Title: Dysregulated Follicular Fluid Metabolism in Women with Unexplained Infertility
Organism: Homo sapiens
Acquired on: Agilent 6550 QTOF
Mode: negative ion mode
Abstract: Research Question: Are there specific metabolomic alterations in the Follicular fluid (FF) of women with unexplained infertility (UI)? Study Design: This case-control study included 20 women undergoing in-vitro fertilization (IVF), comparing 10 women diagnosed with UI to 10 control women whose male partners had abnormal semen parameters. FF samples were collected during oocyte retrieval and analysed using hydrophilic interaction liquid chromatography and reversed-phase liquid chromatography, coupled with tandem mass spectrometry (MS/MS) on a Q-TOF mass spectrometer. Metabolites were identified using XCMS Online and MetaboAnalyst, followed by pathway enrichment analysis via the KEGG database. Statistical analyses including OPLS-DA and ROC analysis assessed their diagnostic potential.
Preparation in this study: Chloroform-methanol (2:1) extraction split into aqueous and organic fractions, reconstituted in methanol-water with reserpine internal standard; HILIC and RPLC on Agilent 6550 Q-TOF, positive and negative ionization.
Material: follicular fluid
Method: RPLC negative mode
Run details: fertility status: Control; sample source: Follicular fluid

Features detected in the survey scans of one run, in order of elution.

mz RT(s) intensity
128.8875 59 4.1e4
130.8845 62 4.8e4
170.8277 62 2.4e4
172.8249 62 2.1e4
168.8305 62 1.6e4
170.9392 66 1.4e5
268.7941 66 7.8e4
270.7910 66 4.8e4
346.8089 66 4.5e4
266.7968 66 4.5e4
172.9358 66 4.2e4
344.8119 66 3.4e4
364.8695 66 2.3e4
348.8062 66 2.2e4
286.8544 66 2.0e4
288.8509 66 1.9e4
150.8814 66 1.8e4
152.8784 66 1.8e4
228.8962 66 1.6e4
404.7659 66 1.6e4
210.8362 66 1.5e4
366.8662 66 1.5e4
126.9497 66 1.4e4
406.7634 66 1.0e4
580.6378 66 9.7e3
230.8926 66 9.7e3
112.9818 70 3.0e5
248.9542 70 2.4e5
381.0434 70 9.5e4
208.0048 70 5.1e4
154.9688 70 4.7e4
404.0490 70 3.2e4
383.0398 70 2.9e4
231.0098 70 2.3e4
204.9642 70 2.2e4
210.0012 70 1.5e4
326.0329 70 1.5e4
146.9780 70 1.1e4
632.0959 70 9.4e3
180.9675 70 9.0e3
459.0596 74 4.8e5
286.0205 74 4.7e5
237.0853 74 2.0e5
226.9736 74 1.1e5
225.0121 74 7.1e4
227.0102 74 6.8e4
295.0426 74 2.4e4
167.0158 74 2.3e4
129.9897 74 1.9e4
265.0232 74 1.5e4
131.9866 74 1.2e4
427.1309 74 1.1e4
297.0382 74 8.5e3
172.9858 74 8.3e3
331.1187 74 8.1e3
129.0512 79 9.7e4
187.0045 79 2.6e4
164.0663 86 1.8e4
130.0820 86 1.3e4
187.1021 86 1.2e4
234.8525 86 8.7e3
245.0860 89 4.3e4
201.1177 89 2.3e4
235.1020 89 1.3e4
178.0455 89 1.1e4
260.8658 89 9.7e3
303.0402 89 9.3e3
154.9110 92 1.0e4
245.0442 95 2.8e4
185.0877 103 9.3e4
114.0518 103 8.3e4
243.0424 103 1.6e4
178.8362 103 1.5e4
176.8374 103 1.0e4
242.0731 120 1.1e5
292.0641 120 2.2e4
354.0542 120 1.1e4
294.0614 120 7.9e3
302.0927 123 9.0e3
149.0919 129 2.2e4
229.0481 132 4.5e5
287.0042 134 1.0e4
199.1025 170 9.7e3
219.8389 171 1.2e4
128.0670 171 1.0e4
268.1228 171 8.3e3
257.8118 173 8.4e3
255.8149 173 8.3e3
186.0502 197 1.9e4
142.0613 198 7.6e4
146.8615 205 1.0e4
144.8646 210 1.1e4
197.8023 226 1.5e5
199.7991 232 6.9e4
201.7959 247 1.5e4
195.8054 254 1.3e5
316.1239 258 3.5e4
185.1123 259 1.8e4
282.1399 277 2.9e4
246.1639 277 1.6e4
